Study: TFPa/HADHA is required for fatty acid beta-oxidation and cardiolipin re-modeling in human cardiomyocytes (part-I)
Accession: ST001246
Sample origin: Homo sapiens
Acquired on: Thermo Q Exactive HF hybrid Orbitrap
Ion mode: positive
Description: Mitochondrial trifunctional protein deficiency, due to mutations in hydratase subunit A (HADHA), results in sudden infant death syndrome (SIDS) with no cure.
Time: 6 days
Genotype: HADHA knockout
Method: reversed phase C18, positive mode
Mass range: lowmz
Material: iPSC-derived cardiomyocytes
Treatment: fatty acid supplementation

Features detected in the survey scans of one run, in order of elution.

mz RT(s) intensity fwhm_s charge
575.5039 649 2.6e5 4 -
967.8510 649 2.0e5 3 -
832.7753 650 1.7e6 5 1
924.7486 650 4.9e5 3 -
889.7622 650 4.1e5 3 1
863.7454 650 4.0e5 3 1
936.8384 650 3.5e5 4 1
965.7316 650 3.3e5 3 1
983.8027 650 3.0e5 2 -
153.1386 650 2.9e5 6 -
915.7756 650 2.6e5 4 1
837.7309 650 2.1e5 3 -
121.0284 650 3.4e5 18 -
138.0914 650 2.4e5 16 -
966.8470 650 2.2e5 3 -
129.1022 651 7.1e5 20 -
949.7616 651 4.8e5 7 -
720.6656 651 3.3e5 3 1
993.7476 651 2.0e5 5 -
214.1016 652 8.8e5 5 -
226.2166 652 1.9e5 3 -
150.0266 652 2.4e6 2 -
419.3152 652 2.0e5 4 -
787.7149 652 1.9e5 4 -
782.7593 653 8.5e5 5 1
984.8947 653 5.0e5 7 1
509.4929 653 3.0e5 4 -
232.4546 653 3.0e5 6 -
232.2110 653 2.8e5 7 -
879.8567 653 2.5e5 5 -
936.7943 653 2.4e5 6 -
1012.9264 653 1.6e6 7 1
871.8392 653 1.4e6 4 -
939.9107 653 5.3e5 4 1
232.2038 653 5.0e5 7 2
950.7651 653 3.6e5 5 -
536.5120 653 3.0e5 4 -
970.8757 653 2.8e5 7 1
480.3957 653 2.5e5 3 -
991.7466 653 2.4e5 5 1
232.4616 653 2.0e5 7 -
139.1230 655 5.7e5 60 -
890.8159 655 2.3e6 5 1
561.5240 655 1.2e6 4 1
1024.9264 655 1.2e6 7 1
838.7853 655 1.1e6 4 1
874.7879 655 1.0e6 5 1
1038.9422 655 7.9e5 6 1
535.5084 655 7.6e5 4 -
563.5400 655 5.4e5 5 1
918.8847 655 5.4e5 4 1
930.8845 655 4.5e5 4 -
895.7723 655 4.0e5 7 -
868.8262 655 4.0e5 4 -
975.7758 655 3.8e5 6 1
878.8537 655 3.8e5 5 -
872.8429 655 3.6e5 3 -
953.9256 655 3.4e5 4 -
817.7638 655 3.1e5 4 1
1050.9417 655 2.6e5 7 1
238.7078 655 2.6e5 7 -
791.7494 655 2.3e5 2 -
350.2542 655 2.3e5 5 -
904.8699 655 1.1e6 4 1
537.5242 655 9.9e5 5 1
866.7652 655 9.0e5 4 -
916.8316 655 7.6e5 7 1
813.7305 655 6.4e5 6 1
587.5397 655 3.1e5 4 1
948.8928 655 2.4e5 2 -
1010.9090 655 2.1e5 6 1
944.9012 656 2.8e5 4 1
843.7799 656 2.4e5 5 1
931.8897 656 2.9e5 5 -
865.7612 657 1.4e6 5 -
1026.9331 657 4.1e5 5 -
936.8400 657 2.9e5 5 -
896.7755 657 2.5e5 4 -
214.1456 657 1.8e5 3 -
867.7676 657 2.9e5 4 -
918.8383 657 2.7e5 4 -
214.0801 658 1.2e6 11 -
130.1612 658 6.1e5 13 -
130.1647 658 3.4e5 18 -
214.0326 658 2.5e5 2 -
130.1636 658 3.1e5 16 -
910.8229 658 1.1e6 6 1
213.2306 658 2.1e5 4 -
214.9543 658 1.9e5 5 -
214.1016 659 1.0e6 6 -
381.2830 659 7.8e5 19 1
214.1054 659 4.3e5 11 -
369.3518 659 2.3e5 4 1
937.8405 659 2.2e5 3 -
214.0673 659 2.2e5 4 -
915.7779 659 5.2e5 6 1
889.7620 659 3.6e5 5 -
436.3420 659 2.6e5 8 -
923.7460 659 2.3e5 3 -
325.2206 659 2.0e5 7 -
1065.9593 659 1.9e5 2 -
304.2107 660 2.4e5 3 -
218.9198 660 1.9e5 6 -
352.2482 661 1.3e6 17 -
324.2168 661 1.1e6 17 -
985.8193 661 9.4e5 9 1
279.1411 661 4.5e5 17 -
265.1435 661 3.4e5 17 -
435.3218 661 2.5e5 7 -
941.7930 661 2.0e5 4 -
738.7332 661 1.9e5 4 -
413.2662 661 1.7e6 7 1
1011.8352 661 6.0e5 5 1
323.1965 661 4.8e5 8 -
279.1450 661 4.1e5 16 -
480.3954 661 2.8e5 8 -
158.1538 661 2.3e5 6 -
579.2931 661 1.9e5 4 -
303.1470 661 1.8e5 2 -
226.9513 662 4.2e5 8 -
279.1771 662 3.0e5 15 -
213.1909 662 2.8e5 13 -
353.2518 662 2.6e5 8 -
302.1444 662 1.5e6 7 -
211.1935 662 7.3e5 18 -
225.2092 662 5.7e5 13 -
216.9228 662 4.8e5 8 -
317.1149 662 3.8e5 7 -
210.0840 662 2.5e5 2 -
371.2404 662 2.2e5 3 -
239.2246 662 1.8e5 6 -
1034.9019 663 2.1e5 6 -
1006.8793 663 1.9e6 8 1
891.7768 663 7.3e5 7 1
917.7916 663 5.8e5 3 1
338.2326 663 5.2e5 16 -
968.8635 663 2.9e5 6 1
944.8534 663 2.7e5 5 -
873.7305 664 2.1e5 2 -
942.8478 665 9.1e5 5 1
1032.8952 665 4.6e5 5 -
988.9265 666 2.3e6 7 -
936.8926 666 1.7e6 5 1
219.7070 666 1.1e6 5 -
214.1014 666 9.4e5 6 -
879.9215 666 7.5e5 6 -
304.2079 666 4.7e5 4 -
213.2028 666 4.3e5 4 -
1033.8977 666 4.2e5 7 -
213.4474 666 4.1e5 4 -
124.0870 666 3.6e5 18 -
941.7311 666 3.0e5 4 -
213.4534 666 2.0e5 5 -
933.8590 666 2.2e6 6 -
219.7002 666 1.8e6 5 2
579.5341 666 1.5e6 4 -
226.2038 666 1.4e6 5 -
934.8794 666 1.3e6 6 1
219.9509 666 1.0e6 5 -
605.5499 666 9.1e5 5 -
226.4546 666 8.5e5 5 -
226.2110 666 7.6e5 5 -
990.9345 666 7.0e5 5 -
213.1964 666 6.5e5 4 -
219.9578 666 6.3e5 5 -
899.7461 666 6.1e5 7 1
920.8616 666 5.7e5 6 1
226.4618 666 5.2e5 5 -
919.8438 666 4.2e5 4 -
951.7634 666 3.7e5 3 -
879.7189 667 6.5e5 4 -
1000.9269 668 1.9e6 6 1
976.9179 668 1.8e6 5 1
960.8944 668 1.1e6 5 1
946.8777 668 5.5e5 3 -
580.5386 668 5.0e5 5 -
606.5544 668 4.2e5 5 -
226.7058 668 3.1e5 4 -
894.8445 668 2.9e5 5 -
986.9091 668 2.8e5 8 -
215.0883 668 6.4e5 3 -
989.9305 669 1.5e6 6 -
808.7749 669 1.5e6 5 -
577.5187 669 1.1e6 6 1
551.5032 669 8.2e5 6 1
1014.9418 669 6.2e5 9 -
939.8558 669 6.1e5 4 1
603.5351 669 4.6e5 3 1
947.8816 669 3.6e5 3 -
232.7080 669 3.5e5 5 -
967.7448 669 2.5e5 6 -
925.7609 670 4.7e5 6 -
240.2684 670 2.6e5 5 -
809.7789 670 8.8e5 4 -
938.8547 670 7.1e5 6 -
1015.9452 670 4.5e5 11 1
839.7461 671 8.3e5 3 1
813.7304 671 4.3e5 3 1
279.1765 671 3.4e5 5 -
532.4394 671 2.9e5 12 -
